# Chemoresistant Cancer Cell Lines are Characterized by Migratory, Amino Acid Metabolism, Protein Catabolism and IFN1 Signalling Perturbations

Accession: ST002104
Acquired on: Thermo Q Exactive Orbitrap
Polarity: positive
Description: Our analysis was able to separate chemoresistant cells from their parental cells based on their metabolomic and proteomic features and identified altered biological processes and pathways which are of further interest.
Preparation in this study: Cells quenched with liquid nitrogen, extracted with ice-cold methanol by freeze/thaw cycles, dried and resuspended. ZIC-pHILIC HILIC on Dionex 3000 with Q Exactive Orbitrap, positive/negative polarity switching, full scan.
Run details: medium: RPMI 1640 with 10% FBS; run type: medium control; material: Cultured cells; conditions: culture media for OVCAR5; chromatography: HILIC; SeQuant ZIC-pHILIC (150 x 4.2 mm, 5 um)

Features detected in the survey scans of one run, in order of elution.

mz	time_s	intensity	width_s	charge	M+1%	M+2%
212.1492	266	8.5e5	18	-	-	-
402.3395	266	6.8e5	25	-	-	-
710.3836	266	6.6e5	13	-	-	-
732.6083	266	5.4e5	5	-	-	-
419.0570	266	5.0e5	14	-	-	-
503.1934	266	4.8e5	10	-	-	-
269.1243	267	6.2e5	12	-	-	-
790.6222	268	5.3e5	12	-	-	-
162.9845	269	1.0e6	44	-	-	-
160.0967	270	2.0e6	19	-	-	-
481.1753	270	1.3e6	28	-	-	-
170.1175	270	1.2e6	18	-	-	-
179.0735	270	1.1e6	9	-	-	-
239.1138	270	7.9e5	18	-	-	-
164.9815	270	6.5e5	26	-	-	-
770.6739	270	5.8e5	11	-	-	-
268.1486	270	5.6e5	11	-	-	-
774.5973	270	4.6e5	13	-	-	-
467.1958	271	2.4e6	22	-	-	-
330.1236	271	6.1e5	12	-	-	-
552.5064	271	5.6e5	19	-	-	-
754.4104	271	5.3e5	12	-	-	-
434.0989	271	4.9e5	5	-	-	-
647.4583	272	6.6e5	15	-	-	-
249.1848	273	7.3e5	35	-	-	-
814.6883	273	7.1e5	20	-	-	-
397.2709	273	6.1e5	30	-	-	-
216.0637	273	4.9e5	5	-	-	-
91.0541	274	1.4e6	9	-	-	-
118.0652	275	1.0e6	30	-	-	-
468.1992	275	7.7e5	29	-	-	-
949.8024	275	7.3e5	25	-	-	-
288.2894	276	7.7e5	53	-	-	-
239.1272	276	5.8e5	6	-	-	-
811.6011	276	5.8e5	6	-	-	-
179.0898	277	2.5e6	80	-	-	-
144.9596	277	2.2e6	13	-	-	-
196.0968	277	1.3e6	33	-	-	-
410.1380	277	1.3e6	21	-	-	-
181.0689	277	1.2e6	22	-	-	-
187.0601	277	1.2e6	21	-	-	-
146.9574	277	1.0e6	23	-	-	-
580.5378	277	6.7e5	15	-	-	-
142.0860	277	5.8e5	35	-	-	-
591.4955	278	1.1e6	31	-	-	-
174.0551	278	1.0e6	22	-	-	-
404.3732	278	8.0e5	32	-	-	-
591.6441	280	6.8e5	13	-	-	-
688.6075	280	6.8e5	21	-	-	-
330.1234	280	5.1e5	8	-	-	-
619.5264	281	1.2e6	26	-	-	-
480.3159	281	9.9e5	66	-	-	-
106.0863	281	8.1e5	15	-	-	-
389.8117	281	7.1e5	30	-	-	-
593.6425	281	6.3e5	42	-	-	-
146.9356	281	5.2e5	15	-	-	-
184.0968	281	4.7e5	8	-	-	-
105.0335	282	1.6e6	26	-	-	-
114.0550	282	1.3e6	15	-	-	-
217.0332	282	7.2e5	15	-	-	-
452.2842	282	6.5e5	27	-	-	-
402.1262	283	3.2e6	30	-	-	-
440.1486	283	2.4e6	28	1	24	-
242.8802	283	9.9e5	13	-	-	-
121.9580	283	7.0e5	39	-	-	-
508.7052	283	5.5e5	9	-	-	-
128.9534	283	5.2e5	22	-	-	-
141.1136	284	2.9e6	95	-	-	-
146.9852	284	2.2e6	14	-	-	-
133.9597	284	7.4e5	12	-	-	-
620.5303	285	6.5e5	16	-	-	-
790.6202	285	4.7e5	9	-	-	-
175.0796	285	8.7e5	13	-	-	-
637.3853	285	8.4e5	13	-	-	-
811.6005	285	4.6e5	4	-	-	-
147.0004	286	1.3e6	23	-	-	-
403.1285	286	8.8e5	32	-	-	-
144.1026	286	8.0e5	7	-	-	-
178.0943	286	5.7e5	15	-	-	-
146.9961	287	1.4e6	17	-	-	-
119.0896	287	6.7e5	9	-	-	-
192.0327	287	5.6e5	14	-	-	-
144.9342	288	1.2e6	28	-	-	-
741.6332	288	5.9e5	12	-	-	-
338.3206	288	5.9e5	8	-	-	-
224.1281	289	9.5e5	99	-	-	-
147.0263	290	7.4e5	38	-	-	-
224.0586	291	1.1e6	18	-	-	-
497.3425	291	5.4e5	11	-	-	-
91.0543	292	1.3e6	18	-	-	-
95.0605	292	1.1e6	11	-	-	-
242.7919	292	6.0e5	15	-	-	-
171.1490	293	5.8e5	38	-	-	-
246.1699	294	2.4e6	16	-	-	-
146.9681	294	1.6e6	7	-	-	-
146.0812	294	1.2e6	15	-	-	-
194.1175	294	9.2e5	62	-	-	-
785.6514	294	7.0e5	55	-	-	-
202.1439	294	6.6e5	16	-	-	-
733.4060	294	6.2e5	5	-	-	-
144.9729	295	3.2e6	8	-	-	-
184.0607	295	5.6e5	11	-	-	-
144.9376	296	1.8e6	44	-	-	-
104.0707	296	1.7e6	54	-	-	-
617.4062	296	7.3e5	32	-	-	-
150.1124	298	7.1e5	49	-	-	-
743.1799	298	7.0e5	27	-	-	-
591.6444	298	5.4e5	5	-	-	-
146.9601	299	1.5e6	12	-	-	-
331.1086	299	8.5e5	39	-	-	-
616.5766	300	8.0e5	42	-	-	-
353.1998	301	6.2e5	6	-	-	-
371.0409	301	5.3e5	11	-	-	-
811.6021	301	5.2e5	11	-	-	-
523.3595	302	7.5e5	48	-	-	-
787.6006	302	7.2e5	12	-	-	-
456.0646	302	5.1e5	7	-	-	-
145.0043	303	2.4e6	8	-	-	-
356.1155	303	2.1e6	25	-	-	-
145.0300	303	1.5e6	28	-	-	-
185.1284	303	9.8e5	74	-	-	-
523.2227	304	1.7e6	21	-	-	-
814.6878	304	7.1e5	19	-	-	-
733.4061	304	6.0e5	15	-	-	-
353.0813	305	1.4e6	25	-	-	-
377.0954	305	1.0e6	18	-	-	-
353.1754	305	6.9e5	8	-	-	-
88.2781	305	5.9e5	35	-	-	-
310.1297	305	2.0e6	25	-	-	-
132.9646	305	1.1e6	56	-	-	-
172.1162	305	8.0e5	38	-	-	-
564.2039	306	2.2e6	32	1	30	-
348.7727	306	1.1e6	38	-	-	-
227.1026	306	7.5e5	10	-	-	-
456.1798	306	6.3e5	24	-	-	-
369.2998	306	5.9e5	9	-	-	-
103.9513	306	5.0e5	10	-	-	-
402.3384	306	5.0e5	7	-	-	-
103.9505	306	4.9e5	15	-	-	-
106.9570	306	4.7e5	5	-	-	-
353.1614	307	1.3e6	16	-	-	-
398.1741	307	1.2e6	25	-	-	-
417.0364	307	9.7e5	27	-	-	-
787.6669	307	6.4e5	33	-	-	-
119.0897	307	5.8e5	12	-	-	-
358.0911	307	5.2e5	10	-	-	-
186.1239	308	1.1e6	49	-	-	-
181.0690	308	8.6e5	20	-	-	-
307.1111	308	5.7e5	15	-	-	-
391.0723	309	2.6e6	43	-	-	-
146.9681	309	1.7e6	7	-	-	-
146.9996	309	1.4e6	10	-	-	-
118.0652	309	7.9e5	26	-	-	-
158.0599	310	6.4e5	29	-	-	-
369.1113	311	1.5e6	38	-	-	-
132.1019	311	1.4e6	64	-	-	-
337.1017	311	8.9e5	45	-	-	-
145.0008	312	3.3e6	13	-	-	-
146.9924	312	2.6e6	108	-	-	-
128.1071	312	7.9e5	55	-	-	-
616.5782	312	6.1e5	8	-	-	-
129.9580	312	5.2e5	22	-	-	-
687.2144	313	1.3e6	27	-	-	-
593.6421	313	6.7e5	9	-	-	-
790.6217	313	5.0e5	10	-	-	-
288.2896	313	4.9e5	14	-	-	-
146.9608	314	1.9e6	7	-	-	-
146.9963	314	1.5e6	27	-	-	-
415.0382	314	1.5e6	32	-	-	-
144.9558	314	9.2e5	5	-	-	-
353.0446	314	8.0e5	21	-	-	-
145.0088	314	7.6e5	5	-	-	-
233.8760	314	7.2e5	8	-	-	-
392.0749	314	6.0e5	9	-	-	-
91.0545	315	2.9e6	32	-	-	-
643.6059	315	1.3e6	54	-	-	-
227.1025	315	5.0e5	8	-	-	-
112.0870	315	2.7e6	95	-	-	-
174.0552	315	9.6e5	30	-	-	-
235.8737	315	6.8e5	8	-	-	-
235.9580	315	6.6e5	8	-	-	-
392.2868	315	5.8e5	10	-	-	-
222.0792	315	4.7e5	7	-	-	-
115.0949	316	3.1e6	42	-	-	-
471.3539	316	1.7e6	27	-	-	-
586.1858	316	1.4e6	25	-	-	-
688.2184	316	8.1e5	15	-	-	-
190.0862	316	5.6e5	5	-	-	-
114.0372	317	8.7e5	33	-	-	-
162.0386	318	5.9e5	24	-	-	-
190.1074	319	1.2e6	12	-	-	-
144.9664	320	3.3e6	7	-	-	-
146.9642	320	1.3e6	33	-	-	-
787.6666	320	5.8e5	7	-	-	-
133.9598	320	5.1e5	12	-	-	-
709.1959	321	1.2e6	25	-	-	-
382.3008	321	7.3e5	8	-	-	-
145.8686	321	6.1e5	15	-	-	-
394.2891	322	7.2e5	21	-	-	-
178.0942	322	7.1e5	32	-	-	-
